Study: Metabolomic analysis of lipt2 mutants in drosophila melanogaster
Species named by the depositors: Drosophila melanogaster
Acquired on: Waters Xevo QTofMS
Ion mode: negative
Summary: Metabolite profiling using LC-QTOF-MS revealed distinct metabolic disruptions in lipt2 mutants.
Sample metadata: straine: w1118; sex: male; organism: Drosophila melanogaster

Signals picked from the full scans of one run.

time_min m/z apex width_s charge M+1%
4.38 89.023 1.5e1 11 - -
4.38 134.893 1.4e1 5 - -
4.38 74.945 1.3e1 4 - -
4.40 71.019 2.0e0 7 - -
4.41 224.980 3.0e0 8 - -
4.42 172.830 1.2e1 13 - -
4.42 112.898 8.9e0 6 - -
4.42 192.955 8.1e0 15 - -
4.42 336.968 5.1e0 11 - -
4.43 96.968 8.1e0 6 - -
4.43 125.044 4.1e0 7 - -
4.44 322.044 1.1e1 6 - -
4.47 89.029 9.0e0 6 - -
4.47 74.940 7.1e0 6 - -
4.48 219.040 1.3e1 13 - -
4.49 87.043 2.1e1 6 - -
4.49 157.993 2.1e1 11 - -
4.49 171.007 6.0e0 12 - -
4.50 202.985 1.9e1 6 - -
4.50 144.971 8.7e0 6 - -
4.50 240.963 8.1e0 9 - -
4.51 112.989 1.2e1 4 - -
4.51 120.926 6.1e0 20 - -
4.51 494.968 3.0e0 7 - -
4.52 128.001 6.1e0 6 - -
4.52 188.967 3.0e0 6 - -
4.55 128.959 1.6e1 15 - -
4.55 130.944 1.1e1 11 - -
4.55 199.804 1.0e1 7 - -
4.56 181.071 1.7e1 6 - -
4.56 134.942 1.5e1 11 - -
4.56 197.035 9.1e0 6 - -
4.56 257.823 6.6e0 7 - -
4.56 88.011 3.0e0 6 - -
4.56 80.920 3.0e0 5 - -
4.56 133.045 3.0e0 3 - -
4.57 92.929 1.1e1 7 - -
4.57 219.047 9.1e0 6 - -
4.57 174.830 8.1e0 4 - -
4.57 129.054 7.1e0 7 - -
4.57 300.967 5.1e0 8 - -
4.58 200.097 2.3e1 10 - -
4.58 74.943 9.1e0 10 - -
4.58 101.026 5.1e0 3 - -
4.58 60.022 5.1e0 4 - -
4.59 114.893 3.3e0 6 - -
4.61 170.829 1.4e1 6 - -
4.61 100.933 1.1e1 14 - -
4.61 136.893 4.6e0 6 - -
4.62 204.086 3.0e0 8 - -
4.63 101.935 2.0e0 7 - -
4.65 89.025 1.6e1 18 - -
4.65 117.018 6.1e0 6 - -
4.65 201.096 5.1e0 5 - -
4.68 134.893 1.6e1 12 - -
4.68 102.956 7.9e0 21 - -
4.68 336.970 7.1e0 7 - -
4.68 112.904 7.1e0 9 - -
4.69 181.074 1.6e1 5 - -
4.69 202.095 1.5e1 27 - -
4.69 192.964 9.8e0 8 - -
4.69 118.969 8.1e0 9 - -
4.69 80.921 2.0e0 8 - -
4.70 160.939 1.5e1 6 - -
4.70 112.987 1.3e1 13 - -
4.70 177.850 4.1e0 5 - -
4.70 114.061 3.0e0 10 - -
4.71 202.989 1.8e1 16 - -
4.71 168.837 1.2e1 4 - -
4.71 178.865 4.1e0 8 - -
4.72 200.093 1.6e1 8 - -
4.72 144.971 1.1e1 11 - -
4.72 140.105 2.0e0 4 - -
4.73 110.901 2.0e1 17 - -
4.73 240.966 1.0e1 9 - -
4.73 60.016 7.1e0 3 - -
4.73 322.111 2.0e0 5 - -
4.75 352.946 8.1e0 5 - -
4.76 61.986 3.0e0 8 - -
4.76 157.212 2.0e0 6 - -
4.77 142.020 1.5e1 4 - -
4.77 192.953 6.1e0 8 - -
4.77 218.917 3.0e0 7 - -
4.78 219.048 1.3e1 2 - -
4.78 134.944 1.3e1 7 - -
4.78 168.841 1.1e1 11 - -
4.78 136.891 9.1e0 8 - -
4.82 112.983 1.0e1 10 - -
4.82 114.055 6.8e0 7 - -
4.82 61.015 4.1e0 4 - -
4.83 128.958 1.5e1 10 - -
4.84 160.940 1.8e1 4 - -
4.84 154.996 8.1e0 4 - -
4.85 119.035 2.7e1 7 - -
4.85 92.930 1.2e1 13 - -
4.85 117.022 1.1e1 6 - -
4.86 96.971 8.1e0 12 - -
4.87 144.971 1.7e1 6 - -
4.87 168.834 9.1e0 8 - -
4.87 162.933 7.9e0 12 - -
